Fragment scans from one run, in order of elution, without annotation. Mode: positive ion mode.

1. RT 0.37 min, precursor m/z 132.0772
TALL, >50%: 86.0943,90.0523
SHORT, <15%: 57.0555,57.0601,58.0648,69.0460,69.0690,72.0525,86.0585,87.0383,87.0539,114.0586,115.0472

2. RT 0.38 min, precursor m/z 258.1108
TALL, >50%: 176.0077,258.1083
MEDIUM, 15-50%: 104.1058,124.9992
SHORT, <15%: 60.0829,71.0729,86.0965,93.9432,98.9823,113.0550,114.8937,116.8932,142.0596,160.0284,160.0393,163.1122,166.0603,176.0363,176.0640,181.9629,183.9596,184.0710,199.0154,214.1030,217.0626,217.0780,223.1315,240.1004

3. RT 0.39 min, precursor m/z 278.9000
TALL, >50%: 149.0226
MEDIUM, 15-50%: 114.8928
SHORT, <15%: 112.8940,121.0293,136.9402,205.0859,278.8987

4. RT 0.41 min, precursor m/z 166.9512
TALL, >50%: 166.9500
MEDIUM, 15-50%: 121.0841
SHORT, <15%: 63.0278,65.0426,77.0382,80.0559,92.0556,93.0681,94.0747,94.9340,103.0558,104.0571,106.9474,119.0694,120.0779,121.0291,126.0207,149.0234,150.0598

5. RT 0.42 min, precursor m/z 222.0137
TALL, >50%: 222.0129
SHORT, <15%: 87.0456,96.0444,98.0583,98.9750,120.9671,126.0568,138.0561,138.9384,139.9086,139.9412,140.0031,144.0649,162.9567,164.0291,168.0718,180.9735,180.9791,181.0139,181.0220,204.0943,204.1095,205.1515

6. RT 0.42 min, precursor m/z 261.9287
TALL, >50%: 261.9272
MEDIUM, 15-50%: 180.0009
SHORT, <15%: 81.0676,85.0291,96.9232,112.8957,114.8939,135.1148,135.9808,147.0665,149.9919,159.0944,164.0079,164.0334,167.1098,169.0935,185.9632,192.9823,193.9826,201.9303,201.9379,203.9194,209.1522,227.0218,227.1237,227.1606,245.0823,245.1342

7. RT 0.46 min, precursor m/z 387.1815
TALL, >50%: 105.0707
SHORT, <15%: 61.0324,69.0342,77.0388,93.0713,103.0553,111.0416,119.0508,121.0648,129.0540,136.9380,147.0653,201.9335,212.8455,222.9897,263.0832,267.1224,281.0984,288.8063,289.0834,289.1062,304.0742,305.0065,305.0545,305.1068,369.1666,369.2240,370.1923

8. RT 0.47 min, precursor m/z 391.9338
TALL, >50%: 195.9761,293.9587,391.9321
MEDIUM, 15-50%: 149.0221,150.0265,245.9534,263.9278,279.1591,294.0648
SHORT, <15%: 114.0898,136.9388,149.0965,151.9485,165.9670,167.0371,181.9602,193.9936,205.0854,210.1185,227.9924,230.9933,241.9961,294.0876,309.9089,309.9800,329.8799,357.2312,375.2126

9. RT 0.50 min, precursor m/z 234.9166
TALL, >50%: 136.9398
MEDIUM, 15-50%: 234.9172
SHORT, <15%: 57.0747,175.1073,179.1061,199.1621

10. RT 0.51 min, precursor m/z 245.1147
TALL, >50%: 146.1169,245.1151
MEDIUM, 15-50%: 72.0822,86.0979
SHORT, <15%: 55.0567,57.0602,101.0091,102.0086,109.1016,112.1144,124.0076,125.0258,143.0608,144.0262,144.0601,161.0670,171.1520,185.0203,185.0841,185.0955,185.1651,186.0090,204.0797,204.1145,213.1638,227.1331,228.1316,228.1879

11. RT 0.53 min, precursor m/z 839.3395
TALL, >50%: 453.1683
MEDIUM, 15-50%: 425.1370,839.3422

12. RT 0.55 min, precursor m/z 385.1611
TALL, >50%: 385.1646
SHORT, <15%: 59.0629,119.0523,136.9431,218.9473,223.9693,249.1069,283.9774,284.0894,302.9098,302.9445,303.1060,303.1324,303.1762,311.1269,317.1121,324.9492,324.9979,325.0739,325.1493,347.3102,349.2528,350.2823,367.1870,367.3103,368.2696,368.2807,368.3922

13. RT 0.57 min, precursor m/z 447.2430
TALL, >50%: 447.2390
MEDIUM, 15-50%: 133.0645,297.1318,429.1915
SHORT, <15%: 59.0625,60.0676,105.0698,111.0419,112.0511,119.0863,129.0542,135.0837,243.1085,261.9280,268.1311,279.1235,324.0664,349.1358,364.9714,365.0130,365.1676,387.0845,388.1739,411.1840,416.2209,430.1178,430.1930,430.2464

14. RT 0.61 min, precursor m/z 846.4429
TALL, >50%: 415.2126,432.2390
MEDIUM, 15-50%: 846.4450
SHORT, <15%: 119.0860,135.0802,281.1389,295.1179,397.2019

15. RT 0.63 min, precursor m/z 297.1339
TALL, >50%: 133.0647,297.1340
MEDIUM, 15-50%: 149.0237,150.0283,280.1631
SHORT, <15%: 79.0612,103.0544,105.0703,107.0877,109.1054,121.0283,122.0274,122.0422,129.0561,143.1227,151.0785,205.0810,206.0890,237.1279,255.1469,279.1258,279.1575,279.2195

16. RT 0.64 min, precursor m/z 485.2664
TALL, >50%: 485.2629
MEDIUM, 15-50%: 71.0626
SHORT, <15%: 69.0462,283.1669,425.0345,425.1357,425.2159,440.3131,468.3547

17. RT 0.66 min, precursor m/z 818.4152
TALL, >50%: 415.2105,432.2392
MEDIUM, 15-50%: 387.1855,818.4165
SHORT, <15%: 105.0715,119.0853,135.0803,281.1412,295.1228,397.1992,404.2044,453.1672,454.1642,758.2511

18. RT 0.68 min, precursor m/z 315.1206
TALL, >50%: 149.0595
MEDIUM, 15-50%: 187.1115,280.2339
SHORT, <15%: 105.0348,117.0676,133.0676,147.0800,157.0685,171.0796,172.1015,182.9933,195.0099,199.1114,213.1281,214.1057,251.2389,254.9903,255.2261,256.1300,262.2257,269.1850,279.2334,280.1862,297.1413,297.1749,298.2455,298.2656,315.1165

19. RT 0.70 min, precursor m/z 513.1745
TALL, >50%: 513.1788
MEDIUM, 15-50%: 453.1627
SHORT, <15%: 58.0668,97.0772,99.0927,119.0868,124.9905,135.0808,185.0116,191.0399,215.0370,217.0530,229.0513,233.0493,245.0339,247.0663,259.0642,275.0605,277.0763,281.1397,289.0739,319.0861,379.1062,415.2113,437.1802,437.2033,439.2068,455.1775

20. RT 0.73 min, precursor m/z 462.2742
TALL, >50%: 462.2779
MEDIUM, 15-50%: 417.2184
SHORT, <15%: 111.0419,119.0861,120.0889,121.0905,129.0511,133.0620,135.0800,136.0812,147.0640,281.1344,282.1444,283.1452,297.1301,299.1461,341.0001,341.0244,406.1258,415.2174,416.2164,416.2440,421.2299,427.1750,445.1054,445.2076,445.2248,445.2568

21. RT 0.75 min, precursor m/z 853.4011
TALL, >50%: 437.1931,438.1969,439.1994,853.4014
SHORT, <15%: 453.1684

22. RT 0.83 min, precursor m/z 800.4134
TALL, >50%: 369.1812,415.2114,800.4061
MEDIUM, 15-50%: 386.2062,432.2415
SHORT, <15%: 119.0851,135.0807,281.1370,295.1136,313.1179,384.2715,385.2748,386.0029,386.2777,386.3052,386.3569,397.2052,416.2123,437.1839,437.2032,453.1646,454.1598,740.3601,783.3546

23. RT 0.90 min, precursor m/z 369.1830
TALL, >50%: 313.1208,369.1843
SHORT, <15%: 59.0640,83.0510,88.1128,129.0703,133.0661,147.1181,175.0167,227.0466,238.2616,239.2583,257.0604,266.9822,309.0206,309.1786,327.2344,331.3169,333.2405,334.2090,334.2862,351.1282,351.2733,351.3032,351.3201,352.1955,352.2514,352.2794

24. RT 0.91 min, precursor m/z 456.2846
TALL, >50%: 88.1130
MEDIUM, 15-50%: 59.0629
SHORT, <15%: 60.0638,119.0857,133.0673,194.0940,263.1276,322.1464,355.2043,367.0195,396.2346,397.1214,397.1864,397.2113,403.3241,421.3190,438.2454,439.2490,439.3314,439.3856,454.7422

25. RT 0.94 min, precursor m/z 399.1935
TALL, >50%: 343.1325,399.1940
MEDIUM, 15-50%: 287.0705,317.1152
SHORT, <15%: 59.0625,83.0499,119.0853,129.0693,133.0647,136.0594,175.0190,199.0726,227.0480,235.1457,243.0848,250.0931,256.9651,257.1580,274.2729,279.1316,283.1119,298.1050,299.1602,338.9669,358.1407,358.1597,381.3130,382.2912

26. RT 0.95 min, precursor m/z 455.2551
TALL, >50%: 455.2497
SHORT, <15%: 59.0629,88.1125,119.0848,373.1240,384.3267,395.1630,395.2317,402.3507,437.3297,438.2668,438.3570

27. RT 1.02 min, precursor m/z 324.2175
TALL, >50%: 149.0238,279.1589
MEDIUM, 15-50%: 205.0843,307.1863
SHORT, <15%: 71.0876,92.0301,105.0309,131.0790,138.0293,149.0616,177.0540,181.0626,195.0624,195.1272,197.1345,222.1268,241.1701,266.1449,279.0824,279.0984,279.1099,280.1799,282.1885,289.1715,289.2255,306.2531,307.2234,307.2674

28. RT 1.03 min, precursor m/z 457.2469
TALL, >50%: 440.2678
MEDIUM, 15-50%: 59.0624,180.9778,198.9922,311.1153,423.2416
SHORT, <15%: 57.0711,71.0857,88.1109,89.1142,99.0074,113.1313,119.0823,133.1016,135.0819,159.1210,161.1322,275.1212,323.1439,337.1967,351.1338,375.1682,397.1340,397.2282,397.2718,399.2562,439.3425,440.2099

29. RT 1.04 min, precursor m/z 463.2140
TALL, >50%: 463.2079
SHORT, <15%: 59.0604,59.0675,59.0758,136.9378,184.0787,219.1742,246.1371,342.0135,380.9574,381.1099,386.1943,403.0428,403.2277,405.1083,422.1786,430.0687,445.2748,446.1197,446.2240,446.2385

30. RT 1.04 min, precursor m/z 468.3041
TALL, >50%: 468.3064
MEDIUM, 15-50%: 184.0736
SHORT, <15%: 86.1001,100.1100,102.1294,104.1082,124.9981,133.0831,177.1125,239.1472,257.2489,283.1738,283.1901,285.2412,285.2525,301.1708,338.1991,367.1403,391.2143,404.3133,427.1437,433.3370,450.2933,450.3197,450.3457,451.2875,451.3607,451.3945

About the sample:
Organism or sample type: Homo sapiens
Study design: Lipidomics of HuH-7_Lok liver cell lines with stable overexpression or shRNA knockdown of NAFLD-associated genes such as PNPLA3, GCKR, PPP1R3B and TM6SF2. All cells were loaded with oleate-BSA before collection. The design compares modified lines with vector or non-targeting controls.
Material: HuH-7_Lok liver cell line cells
Strain: HuH-7_Lok
Genotype: non-targeting shRNA control
Treatment: BSA-oleate
Dose: 200 µM oleate for 24 h
Medium: delipidated serum DMEM
Study: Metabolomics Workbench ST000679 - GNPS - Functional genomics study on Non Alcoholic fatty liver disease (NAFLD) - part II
